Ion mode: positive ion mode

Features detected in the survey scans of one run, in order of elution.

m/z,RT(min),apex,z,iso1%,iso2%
624.655,16.28,3.7e1,-,-,-
656.611,16.28,2.7e1,-,-,-
535.504,16.28,2.3e1,-,-,-
508.485,16.28,2.3e1,-,-,-
406.327,16.28,2.0e1,-,-,-
687.641,16.28,1.0e1,-,-,-
467.417,16.28,1.0e1,-,-,-
590.570,16.29,5.6e1,-,-,-
338.345,16.29,4.9e1,-,-,-
604.578,16.29,4.8e1,-,-,-
664.687,16.29,3.7e1,-,-,-
574.542,16.29,3.7e1,-,-,-
572.529,16.29,2.3e1,-,-,-
498.514,16.29,1.9e1,-,-,-
494.474,16.29,1.7e1,-,-,-
691.693,16.29,1.6e1,-,-,-
617.567,16.29,1.5e1,-,-,-
565.557,16.30,2.7e1,-,-,-
648.645,16.30,4.6e1,-,-,-
337.330,16.30,4.1e1,-,-,-
243.889,16.30,3.6e1,-,-,-
170.100,16.30,1.8e1,-,-,-
558.500,16.30,1.3e1,-,-,-
606.294,16.31,4.6e1,-,-,-
614.544,16.31,3.1e1,-,-,-
551.534,16.31,2.9e1,-,-,-
666.677,16.31,2.7e1,-,-,-
625.681,16.31,1.9e1,-,-,-
105.959,16.31,1.4e1,-,-,-
542.590,16.31,1.2e1,-,-,-
413.272,16.32,1.9e1,-,-,-
517.459,16.32,1.3e1,-,-,-
215.127,16.32,1.3e1,-,-,-
715.678,16.32,1.1e1,-,-,-
608.623,16.33,4.9e1,-,-,-
579.568,16.33,2.9e1,-,-,-
661.625,16.33,2.3e1,-,-,-
223.997,16.33,1.7e1,-,-,-
101.011,16.33,1.2e1,-,-,-
547.500,16.34,1.9e1,-,-,-
554.556,16.35,3.6e1,-,-,-
103.956,16.35,2.9e1,-,-,-
577.552,16.35,2.7e1,-,-,-
556.593,16.35,2.6e1,-,-,-
494.811,16.35,1.0e1,-,-,-
674.667,16.35,2.8e1,-,-,-
601.539,16.35,1.8e1,-,-,-
712.683,16.35,1.4e1,-,-,-
519.474,16.35,1.2e1,-,-,-
606.596,16.36,5.7e1,-,-,-
662.665,16.36,4.2e1,-,-,-
143.961,16.36,3.6e1,-,-,-
640.583,16.36,2.0e1,-,-,-
575.530,16.36,1.9e1,-,-,-
559.502,16.36,1.6e1,-,-,-
592.584,16.37,5.9e1,-,-,-
554.571,16.37,4.2e1,-,-,-
604.585,16.37,4.2e1,-,-,-
520.480,16.37,2.2e1,-,-,-
569.596,16.37,2.0e1,-,-,-
124.094,16.37,1.1e1,-,-,-
492.469,16.37,1.0e1,-,-,-
524.521,16.38,3.2e1,-,-,-
664.671,16.38,2.8e1,-,-,-
633.614,16.38,2.3e1,-,-,-
509.489,16.38,2.0e1,-,-,-
182.192,16.39,3.0e1,-,-,-
521.484,16.39,2.2e1,-,-,-
551.546,16.39,1.8e1,-,-,-
145.960,16.39,1.8e1,-,-,-
691.700,16.39,1.3e1,-,-,-
585.498,16.39,1.3e1,-,-,-
594.596,16.40,5.5e1,-,-,-
564.549,16.40,5.2e1,-,-,-
100.510,16.40,3.4e1,-,-,-
540.548,16.40,3.4e1,-,-,-
141.981,16.40,2.6e1,-,-,-
526.538,16.40,2.6e1,-,-,-
482.469,16.40,1.5e1,-,-,-
703.726,16.40,1.3e1,-,-,-
588.545,16.41,3.1e1,-,-,-
635.636,16.41,3.1e1,-,-,-
149.029,16.41,1.5e1,-,-,-
686.672,16.41,1.4e1,-,-,-
643.296,16.41,4.3e1,-,-,-
510.501,16.41,3.0e1,-,-,-
630.600,16.41,3.0e1,-,-,-
512.515,16.41,2.9e1,-,-,-
243.892,16.41,2.4e1,-,-,-
496.495,16.41,1.8e1,-,-,-
105.956,16.41,1.2e1,-,-,-
627.200,16.41,1.1e1,-,-,-
576.559,16.42,4.9e1,-,-,-
632.605,16.42,4.8e1,-,-,-
562.540,16.42,4.7e1,-,-,-
595.594,16.42,3.1e1,-,-,-
633.627,16.42,2.5e1,-,-,-
793.594,16.42,1.7e1,-,-,-
528.562,16.42,1.4e1,-,-,-
262.181,16.42,1.3e1,-,-,-
147.938,16.42,1.1e1,-,-,-
536.517,16.43,3.9e1,-,-,-
676.666,16.43,2.7e1,-,-,-
613.553,16.43,2.2e1,-,-,-
680.714,16.43,1.7e1,-,-,-
112.518,16.43,1.0e1,-,-,-
548.523,16.44,4.3e1,-,-,-
613.181,16.44,3.9e1,-,-,-
664.684,16.44,3.2e1,-,-,-
579.571,16.44,3.1e1,-,-,-
623.624,16.44,2.4e1,-,-,-
508.491,16.44,2.0e1,-,-,-
618.594,16.45,4.5e1,-,-,-
634.630,16.45,4.3e1,-,-,-
625.198,16.45,4.3e1,-,-,-
551.533,16.45,2.9e1,-,-,-
621.601,16.45,2.7e1,-,-,-
628.583,16.45,2.0e1,-,-,-
614.198,16.45,1.7e1,-,-,-
523.497,16.45,1.5e1,-,-,-
338.349,16.46,4.3e1,-,-,-
607.613,16.46,3.0e1,-,-,-
507.264,16.46,1.2e1,-,-,-
636.653,16.46,4.2e1,1,44,-
610.621,16.46,3.7e1,-,-,-
640.228,16.46,2.4e1,-,-,-
702.694,16.46,1.7e1,-,-,-
453.794,16.46,1.6e1,-,-,-
706.703,16.46,1.4e1,-,-,-
487.375,16.46,1.3e1,-,-,-
597.508,16.46,1.1e1,-,-,-
564.557,16.47,4.5e1,-,-,-
582.608,16.47,4.5e1,-,-,-
648.652,16.47,3.3e1,-,-,-
617.574,16.47,2.2e1,-,-,-
512.526,16.47,2.2e1,-,-,-
406.339,16.47,2.0e1,-,-,-
663.452,16.47,1.0e1,-,-,-
550.540,16.48,3.8e1,-,-,-
646.623,16.48,3.5e1,-,-,-
391.291,16.48,1.9e1,-,-,-
704.725,16.48,1.1e1,-,-,-
624.204,16.49,6.1e1,-,-,-
620.619,16.49,4.5e1,-,-,-
662.672,16.49,3.9e1,-,-,-
927.277,16.49,1.7e1,-,-,-
171.154,16.49,1.6e1,-,-,-
554.563,16.50,3.3e1,-,-,-
638.214,16.50,3.1e1,-,-,-
675.637,16.50,2.3e1,-,-,-
519.475,16.50,1.9e1,-,-,-
681.710,16.50,1.4e1,-,-,-
596.610,16.51,3.9e1,-,-,-
574.525,16.51,2.7e1,-,-,-
228.200,16.51,1.0e1,-,-,-
325.340,16.51,5.0e1,-,-,-
604.582,16.51,3.7e1,-,-,-
613.188,16.51,3.7e1,-,-,-
217.106,16.51,2.6e1,-,-,-
614.567,16.51,2.6e1,-,-,-
619.599,16.51,2.1e1,-,-,-
670.624,16.51,2.0e1,-,-,-
532.475,16.51,1.7e1,-,-,-
515.438,16.51,1.1e1,-,-,-
561.506,16.52,2.6e1,-,-,-
625.655,16.52,1.5e1,-,-,-
564.558,16.53,4.7e1,-,-,-
103.958,16.53,3.0e1,-,-,-
554.575,16.53,2.8e1,-,-,-
526.535,16.53,2.7e1,-,-,-
656.573,16.53,2.4e1,-,-,-
528.440,16.53,1.2e1,-,-,-
562.531,16.54,3.6e1,1,47,-
664.675,16.54,3.3e1,-,-,-
539.532,16.54,2.5e1,-,-,-
547.492,16.54,2.0e1,-,-,-
331.211,16.54,1.1e1,-,-,-
463.397,16.54,1.1e1,-,-,-
102.130,16.55,3.9e1,-,-,-
548.522,16.55,3.7e1,1,51,73
182.193,16.55,3.1e1,-,-,-
273.170,16.55,2.5e1,-,-,-
716.700,16.55,1.8e1,-,-,-
518.480,16.55,1.6e1,-,-,-
557.577,16.55,1.0e1,-,-,-
552.552,16.56,4.1e1,-,-,-
579.555,16.56,2.6e1,-,-,-
406.337,16.56,2.3e1,-,-,-
250.180,16.56,1.5e1,-,-,-
453.399,16.56,1.0e1,-,-,-
635.639,16.57,2.9e1,-,-,-
678.709,16.57,2.1e1,-,-,-
595.606,16.57,2.1e1,-,-,-
537.522,16.57,2.0e1,-,-,-
622.633,16.57,4.9e1,-,-,-
413.269,16.57,2.5e1,-,-,-
184.985,16.57,2.3e1,-,-,-
509.493,16.57,1.7e1,-,-,-
710.672,16.57,1.4e1,-,-,-
516.462,16.57,1.3e1,-,-,-
